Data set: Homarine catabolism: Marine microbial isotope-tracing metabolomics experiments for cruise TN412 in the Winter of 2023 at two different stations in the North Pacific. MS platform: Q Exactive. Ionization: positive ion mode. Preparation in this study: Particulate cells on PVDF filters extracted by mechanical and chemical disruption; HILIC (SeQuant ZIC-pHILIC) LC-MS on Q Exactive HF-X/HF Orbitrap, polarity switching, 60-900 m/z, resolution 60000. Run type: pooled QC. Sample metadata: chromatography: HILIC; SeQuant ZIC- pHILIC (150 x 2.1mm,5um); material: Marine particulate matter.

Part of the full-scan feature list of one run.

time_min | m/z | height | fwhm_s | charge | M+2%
15.71 | 118.086 | 3.9e5 | 52 | - | -
16.33 | 104.071 | 3.6e5 | 15 | - | -
16.47 | 118.086 | 3.7e5 | 4 | - | -
16.54 | 367.094 | 5.6e5 | 108 | - | -
16.54 | 118.086 | 3.6e5 | 11 | - | -
16.55 | 97.992 | 4.0e5 | 20 | - | -
16.55 | 104.071 | 3.7e5 | 16 | - | -
17.21 | 97.992 | 4.1e5 | 54 | 1 | -
17.21 | 104.071 | 3.8e5 | 43 | - | -
17.54 | 141.000 | 4.2e5 | 126 | - | -
17.76 | 97.992 | 4.0e5 | 55 | - | -
18.24 | 61.040 | 4.4e5 | 177 | - | -
19.15 | 257.933 | 1.6e6 | 11 | - | -
19.29 | 367.094 | 4.2e5 | 53 | - | -
19.35 | 141.000 | 5.0e5 | 138 | - | -
19.35 | 175.119 | 4.1e5 | 22 | 1 | -
20.24 | 141.000 | 4.5e5 | 7 | - | -
20.56 | 97.992 | 4.2e5 | 138 | - | -
20.59 | 141.000 | 5.6e5 | 29 | - | -
21.74 | 164.067 | 2.3e6 | 470 | - | -
21.84 | 181.031 | 8.0e5 | 478 | - | -
21.84 | 97.992 | 4.4e5 | 64 | - | -
22.01 | 141.000 | 5.5e5 | 37 | - | -
22.17 | 97.992 | 4.1e5 | 31 | - | -
22.70 | 98.072 | 4.2e5 | 52 | 1 | -
22.84 | 118.065 | 2.0e6 | 623 | 1 | -
22.95 | 118.086 | 3.8e5 | 32 | - | -
23.12 | 123.040 | 8.4e6 | 535 | 1 | 15
23.26 | 141.051 | 2.3e6 | 529 | - | -
23.26 | 124.044 | 3.6e5 | 535 | - | -
23.51 | 60.045 | 3.7e5 | 11 | - | -
23.54 | 158.015 | 4.2e5 | 105 | - | -
23.54 | 166.046 | 4.1e5 | 105 | - | -
23.62 | 60.045 | 4.3e5 | 4 | - | -
23.85 | 100.025 | 2.6e6 | 86 | - | -
23.85 | 102.022 | 4.1e5 | 34 | - | -
23.86 | 82.014 | 1.9e6 | 106 | - | -
23.89 | 97.992 | 5.5e5 | 107 | 1 | -
23.92 | 118.035 | 4.2e5 | 50 | - | -
23.94 | 102.022 | 4.1e5 | 5 | - | -
23.96 | 101.026 | 3.6e5 | 80 | - | -
24.03 | 102.022 | 4.3e5 | 17 | - | -
24.09 | 118.035 | 3.9e5 | 14 | - | -
24.14 | 141.000 | 1.1e6 | 84 | - | -
24.30 | 122.006 | 1.3e6 | 17 | 1 | 13
24.31 | 120.972 | 1.5e6 | 15 | 1 | 15
24.33 | 186.944 | 2.9e6 | 17 | 1 | -
24.33 | 202.922 | 3.8e5 | 17 | - | -
24.39 | 188.942 | 4.6e5 | 16 | - | -
24.40 | 114.092 | 6.3e5 | 796 | - | -
24.40 | 252.916 | 3.8e5 | 16 | - | -
24.42 | 292.908 | 2.2e6 | 18 | 1 | 14
24.42 | 226.936 | 2.0e6 | 19 | - | -
24.42 | 358.880 | 1.2e6 | 18 | 1 | -
24.42 | 398.872 | 6.8e5 | 16 | 1 | -
24.43 | 82.538 | 7.6e5 | 101 | - | -
24.43 | 570.808 | 4.4e5 | 17 | - | -
24.46 | 464.844 | 9.3e5 | 20 | 1 | -
24.54 | 477.845 | 5.1e5 | 10 | - | -
24.58 | 85.077 | 7.2e5 | 5 | - | -
24.63 | 455.864 | 1.1e6 | 28 | - | -
24.63 | 413.874 | 9.7e5 | 28 | - | -
24.63 | 634.820 | 8.1e5 | 26 | - | -
24.65 | 517.865 | 1.9e6 | 29 | - | -
24.65 | 354.895 | 9.0e5 | 31 | - | -
24.65 | 487.868 | 5.9e5 | 26 | - | -
24.65 | 697.322 | 4.5e5 | 23 | - | -
24.65 | 613.840 | 3.7e5 | 7 | - | -
24.66 | 64.016 | 1.5e6 | 15 | - | -
24.66 | 655.832 | 5.9e5 | 25 | - | -
24.66 | 622.358 | 5.7e5 | 27 | 2 | -
24.67 | 497.856 | 1.5e6 | 24 | - | -
24.67 | 633.850 | 1.1e6 | 27 | - | -
24.67 | 759.322 | 9.9e5 | 22 | 2 | -
24.69 | 738.812 | 3.7e6 | 27 | - | -
24.69 | 884.794 | 2.3e6 | 28 | - | -
24.69 | 592.803 | 1.6e6 | 29 | - | -
24.69 | 844.775 | 9.2e5 | 23 | - | -
24.69 | 791.793 | 8.5e5 | 26 | - | -
24.69 | 527.887 | 8.1e5 | 31 | - | -
24.69 | 444.873 | 7.8e5 | 31 | - | -
24.69 | 625.799 | 5.6e5 | 12 | - | -
24.69 | 854.296 | 5.0e5 | 19 | - | -
24.69 | 611.869 | 4.6e5 | 20 | - | -
24.69 | 655.331 | 4.4e5 | 21 | - | -
24.69 | 751.774 | 4.3e5 | 25 | - | -
24.69 | 488.838 | 4.1e5 | 29 | - | -
24.69 | 885.295 | 3.9e5 | 21 | - | -
24.71 | 698.794 | 1.9e6 | 27 | - | -
24.71 | 780.802 | 1.5e6 | 26 | - | -
24.71 | 420.867 | 1.0e6 | 30 | - | -
24.71 | 603.819 | 7.7e5 | 24 | - | -
24.71 | 826.739 | 5.3e5 | 24 | - | -
24.71 | 560.357 | 4.6e5 | 14 | - | -
24.72 | 537.874 | 1.1e6 | 30 | - | -
24.72 | 687.802 | 5.8e5 | 21 | - | -
24.72 | 706.841 | 3.7e5 | 26 | - | -
24.74 | 864.783 | 8.7e5 | 27 | - | -
24.74 | 833.785 | 7.3e5 | 22 | - | -
24.74 | 843.305 | 6.9e5 | 23 | - | -
24.75 | 643.838 | 3.2e6 | 27 | - | -
24.75 | 358.892 | 2.2e6 | 31 | - | -
24.75 | 636.794 | 2.1e6 | 27 | - | -
24.75 | 665.820 | 1.3e6 | 27 | - | -
24.75 | 749.802 | 1.1e6 | 21 | - | -
24.75 | 466.857 | 9.7e5 | 18 | - | -
24.75 | 804.758 | 8.0e5 | 27 | - | -
24.75 | 802.783 | 7.0e5 | 14 | - | -
24.75 | 237.075 | 5.5e5 | 22 | - | -
24.75 | 602.849 | 4.3e5 | 18 | - | -
24.75 | 258.053 | 3.7e5 | 18 | - | -
24.76 | 274.910 | 5.4e7 | 34 | 1 | -
24.76 | 340.882 | 2.5e7 | 35 | - | -
24.76 | 380.874 | 1.4e7 | 33 | 1 | -
24.76 | 446.846 | 1.1e7 | 30 | - | -
24.76 | 424.864 | 8.8e6 | 31 | 1 | -
24.76 | 570.847 | 6.9e6 | 30 | - | -
24.76 | 486.839 | 5.5e6 | 30 | - | -
24.76 | 654.829 | 5.5e6 | 27 | - | -
24.76 | 685.830 | 3.2e6 | 26 | - | -
24.76 | 676.811 | 3.2e6 | 28 | - | -
24.76 | 769.812 | 2.9e6 | 26 | - | -
24.76 | 579.865 | 2.3e6 | 29 | - | -
24.76 | 528.856 | 2.0e6 | 27 | - | -
24.76 | 539.847 | 1.7e6 | 28 | - | -
24.76 | 435.855 | 1.3e6 | 26 | - | -
24.76 | 707.811 | 1.1e6 | 23 | 1 | -
24.76 | 591.358 | 7.5e5 | 26 | - | -
24.76 | 466.842 | 5.9e5 | 25 | - | -
24.76 | 667.793 | 5.6e5 | 22 | - | -
24.76 | 381.904 | 4.5e5 | 26 | - | -
24.76 | 855.766 | 4.2e5 | 12 | - | -
24.76 | 854.796 | 3.6e5 | 28 | - | -
24.76 | 170.950 | 3.6e5 | 31 | - | -
24.78 | 128.954 | 2.8e8 | 36 | - | -
24.78 | 234.918 | 7.0e7 | 35 | 1 | 1
24.78 | 318.900 | 1.5e7 | 34 | - | -
24.78 | 632.847 | 1.1e7 | 28 | - | -
24.78 | 402.882 | 9.9e6 | 33 | 1 | -
24.78 | 548.865 | 9.6e6 | 33 | 1 | -
24.78 | 716.830 | 8.7e6 | 29 | 1 | -
24.78 | 464.883 | 7.6e6 | 32 | - | -
24.78 | 552.811 | 4.9e6 | 28 | - | -
24.78 | 674.839 | 4.5e6 | 27 | 1 | -
24.78 | 508.847 | 4.3e6 | 29 | - | -
24.78 | 592.829 | 3.3e6 | 29 | - | -
24.78 | 842.803 | 2.8e6 | 26 | 1 | -
24.78 | 530.830 | 2.7e6 | 29 | - | -
24.78 | 720.776 | 1.2e6 | 25 | - | -
24.78 | 770.313 | 8.0e5 | 22 | - | -
24.78 | 812.304 | 6.1e5 | 23 | - | -
24.78 | 824.765 | 3.8e5 | 13 | - | -
24.78 | 698.766 | 3.7e5 | 28 | - | -
24.80 | 62.982 | 3.4e7 | 36 | - | -
24.80 | 610.865 | 4.7e6 | 30 | - | -
24.80 | 694.848 | 4.5e6 | 30 | - | -
24.80 | 212.936 | 4.2e6 | 34 | - | -
24.80 | 601.847 | 3.6e6 | 28 | - | -
24.80 | 130.958 | 2.0e6 | 34 | - | -
24.80 | 831.812 | 1.5e6 | 27 | - | -
24.80 | 550.837 | 9.0e5 | 26 | - | -
24.80 | 656.802 | 6.3e5 | 26 | - | -
24.80 | 644.840 | 6.0e5 | 13 | - | -
24.80 | 297.921 | 4.8e5 | 31 | - | -
24.80 | 790.322 | 4.5e5 | 22 | - | -
24.80 | 664.850 | 4.0e5 | 23 | - | -
24.80 | 779.833 | 4.0e5 | 26 | - | -
24.80 | 634.851 | 3.6e5 | 26 | - | -
24.81 | 526.883 | 9.1e6 | 32 | - | -
24.81 | 727.821 | 3.0e6 | 27 | - | -
24.81 | 658.775 | 1.8e6 | 27 | - | -
24.81 | 789.821 | 1.8e6 | 26 | - | -
24.81 | 519.839 | 7.4e5 | 25 | - | -
24.81 | 728.322 | 6.6e5 | 24 | - | -
24.81 | 706.341 | 6.1e5 | 16 | - | -
24.81 | 771.784 | 4.6e5 | 22 | - | -
24.83 | 800.812 | 6.7e6 | 29 | 1 | -
24.83 | 252.928 | 4.5e6 | 34 | - | -
24.83 | 705.839 | 2.8e6 | 26 | - | -
24.83 | 811.803 | 2.7e6 | 25 | - | -
24.83 | 853.794 | 2.0e6 | 24 | - | -
24.83 | 862.812 | 1.6e6 | 27 | 1 | -
24.83 | 393.864 | 1.3e6 | 31 | - | -
24.83 | 645.811 | 6.8e5 | 17 | - | -
24.83 | 398.885 | 5.8e5 | 29 | - | -
24.83 | 748.331 | 5.6e5 | 15 | 2 | -
24.83 | 686.832 | 5.0e5 | 24 | - | -
24.83 | 549.367 | 4.6e5 | 25 | - | -
24.84 | 208.938 | 3.8e6 | 34 | - | -
24.84 | 778.830 | 3.1e6 | 28 | - | -
24.84 | 747.830 | 2.3e6 | 25 | - | -
24.84 | 169.949 | 4.8e5 | 34 | - | -
24.86 | 675.341 | 9.2e5 | 25 | - | -
24.86 | 276.914 | 9.0e5 | 32 | - | -
24.86 | 729.793 | 5.7e5 | 7 | - | -
24.86 | 447.850 | 5.5e5 | 29 | - | -
24.86 | 613.340 | 4.6e5 | 14 | - | -
24.86 | 832.313 | 3.6e5 | 15 | - | -
24.87 | 236.071 | 5.3e6 | 27 | - | -
24.87 | 590.856 | 3.9e6 | 28 | 1 | -
24.87 | 559.856 | 2.7e6 | 28 | - | -
24.87 | 696.821 | 2.2e6 | 26 | 1 | -
24.87 | 581.838 | 1.5e6 | 26 | - | -
24.87 | 760.793 | 1.3e6 | 27 | - | -
24.87 | 475.874 | 1.1e6 | 30 | - | -
24.87 | 686.332 | 8.4e5 | 6 | - | -
24.87 | 633.349 | 8.1e5 | 25 | - | -
24.87 | 718.801 | 8.0e5 | 24 | - | -
24.87 | 561.828 | 7.7e5 | 25 | - | -
24.87 | 605.792 | 5.1e5 | 20 | - | -
24.87 | 382.875 | 4.8e5 | 6 | - | -
24.87 | 75.056 | 4.2e5 | 50 | - | -
24.87 | 518.367 | 4.0e5 | 4 | - | -
24.89 | 168.946 | 3.4e7 | 37 | - | -
24.89 | 486.865 | 8.2e6 | 30 | - | -
24.89 | 758.821 | 3.2e6 | 27 | - | -
24.89 | 614.811 | 2.5e6 | 28 | 1 | -
24.89 | 274.936 | 2.4e6 | 34 | - | -
24.89 | 612.838 | 2.0e6 | 27 | - | -
24.89 | 314.903 | 1.6e6 | 34 | - | -
24.89 | 801.314 | 7.8e5 | 25 | - | -
24.89 | 602.349 | 6.8e5 | 25 | - | -
24.89 | 664.349 | 6.6e5 | 23 | - | -
24.89 | 644.340 | 6.5e5 | 10 | - | -
24.89 | 319.903 | 6.2e5 | 31 | - | -
24.89 | 571.850 | 5.4e5 | 27 | - | -
24.89 | 781.304 | 4.7e5 | 13 | - | -
24.89 | 580.367 | 4.7e5 | 28 | 2 | -
24.89 | 509.850 | 3.8e5 | 26 | - | -
24.90 | 296.918 | 1.2e7 | 36 | - | -
24.90 | 129.957 | 3.3e6 | 34 | - | -
24.90 | 358.918 | 2.9e6 | 34 | - | -
24.90 | 822.794 | 2.5e6 | 28 | 1 | -
24.90 | 442.901 | 1.7e6 | 34 | - | -
24.90 | 623.829 | 1.6e6 | 26 | - | -
24.90 | 85.077 | 1.1e6 | 14 | - | -
24.90 | 341.885 | 9.8e5 | 31 | - | -
24.90 | 873.804 | 9.7e5 | 23 | - | -
24.90 | 541.819 | 9.4e5 | 26 | - | -
24.90 | 717.332 | 8.9e5 | 25 | - | -
24.90 | 764.739 | 6.9e5 | 23 | - | -
24.90 | 499.828 | 6.6e5 | 27 | - | -
24.90 | 342.886 | 6.0e5 | 28 | - | -
24.90 | 742.756 | 5.5e5 | 26 | - | -
24.90 | 465.886 | 5.0e5 | 29 | - | -
24.90 | 739.814 | 4.9e5 | 23 | - | -
24.90 | 695.851 | 4.6e5 | 25 | - | -
24.90 | 583.810 | 4.4e5 | 25 | - | -
24.90 | 875.775 | 4.0e5 | 27 | - | -
24.92 | 380.900 | 8.2e6 | 34 | - | -
24.92 | 782.775 | 9.8e5 | 28 | - | -
24.92 | 413.859 | 6.8e5 | 26 | - | -
24.93 | 621.856 | 3.0e6 | 27 | - | -
24.93 | 663.848 | 2.9e6 | 27 | - | -
24.93 | 728.823 | 5.2e5 | 20 | - | -
24.93 | 813.775 | 4.9e5 | 25 | - | -
24.93 | 885.294 | 4.1e5 | 4 | - | -
24.93 | 528.888 | 4.0e5 | 30 | - | -
24.95 | 506.874 | 1.0e6 | 29 | - | -
24.95 | 812.804 | 4.4e5 | 23 | - | -
